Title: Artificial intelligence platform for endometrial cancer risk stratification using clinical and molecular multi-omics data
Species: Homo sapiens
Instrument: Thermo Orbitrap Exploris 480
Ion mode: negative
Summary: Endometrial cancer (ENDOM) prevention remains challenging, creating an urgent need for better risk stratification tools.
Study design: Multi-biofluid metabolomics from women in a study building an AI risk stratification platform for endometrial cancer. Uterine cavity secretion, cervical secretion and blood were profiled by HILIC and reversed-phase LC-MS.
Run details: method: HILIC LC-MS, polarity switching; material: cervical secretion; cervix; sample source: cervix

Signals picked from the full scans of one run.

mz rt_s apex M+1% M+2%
246.075 279 4.9e5 15 -
228.124 279 4.0e5 - -
709.971 279 3.8e5 22 -
619.940 279 2.5e5 - -
682.935 279 2.0e5 - -
727.938 279 1.5e5 - -
481.154 279 2.3e5 - -
446.134 280 2.5e5 - -
187.109 280 2.0e5 - -
101.024 281 2.2e6 - -
201.124 281 3.7e5 - -
808.832 281 3.4e5 - -
188.093 281 3.2e5 - -
190.051 281 1.9e5 - -
87.020 282 4.3e5 - -
778.813 282 2.8e5 - -
215.033 283 3.7e5 - -
184.073 283 3.0e5 - -
243.160 283 2.9e5 - -
781.813 283 1.9e5 - -
260.072 283 1.7e5 - -
217.030 283 1.5e5 - -
282.084 283 7.1e5 12 -
222.098 283 6.5e5 - -
602.041 283 4.7e5 - -
258.075 283 3.8e5 - -
629.059 283 2.7e5 24 -
146.046 283 2.4e5 - -
539.250 283 2.0e5 - -
260.150 284 2.3e5 - -
157.062 284 2.2e5 - -
226.083 284 1.8e5 - -
510.228 284 1.7e5 - -
805.829 285 9.7e5 19 -
115.004 285 6.0e5 - -
212.090 285 5.7e5 - -
604.038 285 1.9e5 - -
285.094 285 1.4e5 - -
128.035 285 6.4e5 9 -
780.811 285 1.4e5 - -
